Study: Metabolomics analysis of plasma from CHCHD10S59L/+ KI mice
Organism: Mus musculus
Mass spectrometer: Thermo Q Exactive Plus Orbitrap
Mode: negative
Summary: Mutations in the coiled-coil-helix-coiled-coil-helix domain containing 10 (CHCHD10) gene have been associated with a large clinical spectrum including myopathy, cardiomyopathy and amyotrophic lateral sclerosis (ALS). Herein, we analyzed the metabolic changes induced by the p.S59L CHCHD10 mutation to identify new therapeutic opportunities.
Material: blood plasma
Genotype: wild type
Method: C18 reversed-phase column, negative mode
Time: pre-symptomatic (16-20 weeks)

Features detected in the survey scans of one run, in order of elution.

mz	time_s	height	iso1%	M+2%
362.120	617	5.1e5	20	-
372.214	617	4.6e5	16	-
323.021	617	2.3e5	-	-
248.127	617	1.9e5	-	-
346.036	617	1.5e5	-	-
359.071	617	5.7e5	15	-
353.054	617	3.9e5	21	-
326.071	617	2.5e5	-	-
356.103	617	2.0e5	-	-
284.104	617	1.9e5	-	-
197.118	617	1.6e5	-	-
183.102	618	7.1e5	17	-
423.212	618	6.6e5	24	-
139.112	618	4.9e5	14	-
118.926	618	4.4e5	-	-
313.120	618	3.5e5	-	-
447.198	618	2.3e5	24	-
430.108	618	2.2e5	-	-
126.904	618	2.2e5	-	-
425.217	618	2.2e5	29	-
421.041	618	1.9e5	-	-
239.069	618	1.8e5	-	-
285.066	618	6.4e5	18	-
427.058	618	2.0e5	-	-
281.054	618	2.0e5	-	-
252.124	618	1.6e5	-	-
258.171	619	2.2e5	-	-
222.942	619	1.9e5	-	-
220.945	619	3.0e5	-	-
321.183	619	2.7e5	-	-
117.918	620	7.2e5	-	-
413.266	620	3.8e5	-	-
439.244	620	2.0e5	-	-
299.112	620	1.6e5	-	-
241.106	620	4.2e5	15	-
253.145	621	2.8e5	18	-
389.183	621	2.7e5	-	-
239.090	621	2.2e5	-	-
425.267	621	2.1e5	25	-
359.109	621	1.5e5	-	-
291.122	621	5.4e5	17	-
166.050	622	1.5e5	-	-
117.918	622	6.0e5	-	-
257.140	622	4.3e5	-	-
440.277	622	1.8e5	32	-
271.156	623	2.9e5	14	-
166.087	623	1.7e5	-	-
370.224	623	2.8e5	-	-
385.224	623	1.5e5	-	-
357.240	623	8.6e5	21	-
157.086	623	4.8e5	11	-
367.224	623	2.7e5	23	-
343.213	623	1.9e5	24	-
496.100	624	2.3e5	22	-
185.118	624	9.8e5	10	-
118.926	624	3.2e5	-	-
401.266	624	1.9e5	-	-
253.106	624	1.7e5	-	-
383.208	624	1.7e5	-	-
244.119	624	2.0e5	-	-
433.293	624	1.6e5	-	-
273.135	625	7.0e5	17	-
428.206	625	2.6e5	29	-
259.055	625	1.9e5	-	-
207.012	626	4.8e5	-	-
242.176	626	3.7e5	19	-
295.117	626	1.9e5	-	-
141.091	626	3.9e5	10	-
118.926	626	3.3e5	-	-
242.140	626	3.1e5	-	-
227.129	626	3.9e5	13	-
363.019	626	2.8e5	-	-
245.140	627	9.3e5	14	-
255.122	627	6.1e5	12	-
259.119	627	4.5e5	16	-
414.097	627	3.0e5	20	29
281.140	627	1.9e5	-	-
313.128	627	1.8e5	-	-
200.129	627	4.5e5	12	-
323.109	627	2.7e5	-	-
357.193	628	1.7e5	25	-
609.317	629	6.8e5	36	7
299.150	629	4.7e5	-	-
239.048	629	4.1e5	12	32
389.222	629	1.7e5	-	-
411.251	629	2.8e5	-	-
385.235	629	2.3e5	-	-
485.197	629	1.7e5	36	-
211.097	630	3.3e5	-	-
118.926	630	3.3e5	-	-
282.171	630	1.7e5	-	-
397.188	630	3.0e5	18	25
543.192	630	2.8e5	26	-
375.206	630	1.9e5	-	-
313.120	630	1.8e5	-	-
359.256	630	1.7e5	-	-
475.205	630	9.2e5	26	4
469.187	630	3.2e5	27	-
439.155	630	2.4e5	30	-
537.175	630	1.6e5	-	-
516.275	631	2.9e5	-	-
333.149	631	1.9e5	-	-
253.099	631	1.5e5	-	-
239.129	631	2.2e5	-	-
239.078	631	2.0e5	-	-
335.172	631	1.9e5	-	-
289.166	631	3.4e5	14	-
301.039	631	2.1e5	-	-
261.171	632	8.1e5	-	-
197.118	632	4.5e5	13	-
548.371	632	3.3e5	-	-
628.311	632	1.7e5	-	-
329.160	632	1.6e5	-	-
214.145	632	4.7e5	-	-
211.134	633	1.7e5	-	-
127.112	633	1.5e5	-	-
183.102	633	3.7e5	-	-
118.926	633	3.3e5	-	-
325.166	633	2.0e5	-	-
139.112	633	1.9e5	-	-
364.136	633	3.0e5	20	-
372.240	633	3.0e5	28	-
266.989	633	2.4e5	-	-
360.240	633	1.6e5	-	-
272.151	634	2.8e5	-	-
421.187	634	1.7e5	-	-
179.107	634	1.6e5	-	-
213.113	634	5.9e5	15	-
181.123	634	2.1e5	-	-
257.140	634	4.5e5	19	-
239.090	635	2.0e5	-	-
100.932	635	2.8e5	-	-
256.156	635	8.0e5	-	-
589.390	635	3.9e5	-	-
271.156	635	3.1e5	-	-
453.191	635	2.4e5	-	-
245.013	635	2.1e5	-	-
166.924	635	1.8e5	-	-
413.266	635	6.5e5	27	-
134.894	635	5.0e5	-	-
217.017	635	3.6e5	-	-
225.113	635	3.2e5	-	-
159.102	636	6.2e5	-	-
305.137	636	3.9e5	-	-
214.108	636	3.6e5	-	-
750.308	636	3.4e5	31	-
114.989	636	1.9e5	-	-
682.320	636	9.4e5	38	-
117.918	636	9.2e5	-	-
132.922	636	7.9e5	-	-
273.135	636	4.2e5	-	-
169.086	636	3.4e5	-	-
146.938	636	3.2e5	-	-
157.011	636	3.2e5	-	-
170.118	636	2.6e5	-	-
345.229	636	2.1e5	-	-
365.246	636	1.9e5	-	-
590.393	636	1.7e5	-	-
268.869	636	1.7e5	-	-
604.303	636	1.6e5	-	-
325.127	636	1.6e5	-	-
441.171	636	6.3e5	45	-
128.949	636	5.5e5	-	-
61.987	636	3.9e5	-	-
387.234	636	3.6e5	-	-
403.198	636	2.6e5	-	-
317.161	636	2.1e5	-	-
146.960	637	6.0e5	-	-
185.081	637	4.3e5	-	-
100.925	637	3.4e5	-	-
141.091	637	3.1e5	-	-
415.282	637	2.6e5	-	-
111.019	637	2.6e5	-	-
165.978	637	2.5e5	-	-
582.882	637	1.7e5	-	-
257.176	637	1.5e5	-	-
503.214	637	3.0e5	-	-
266.140	637	2.5e5	-	-
327.193	637	1.9e5	-	-
366.241	637	1.6e5	-	-
114.933	637	6.8e5	-	-
610.301	638	5.2e5	-	-
467.313	638	5.0e5	-	-
118.926	638	3.8e5	-	-
104.953	638	2.7e5	-	-
326.234	638	2.7e5	-	-
111.019	638	2.1e5	-	-
308.224	638	1.9e5	-	-
164.071	638	3.6e5	-	-
61.987	638	3.2e5	-	-
313.166	638	2.7e5	-	-
475.205	638	2.3e5	-	-
259.119	638	2.2e5	-	-
407.217	638	9.5e5	28	-
520.911	638	1.6e5	-	-
208.061	638	6.5e5	-	-
388.235	638	5.8e5	-	-
207.051	638	4.8e5	-	-
299.150	639	3.8e5	15	-
199.134	639	1.9e5	-	-
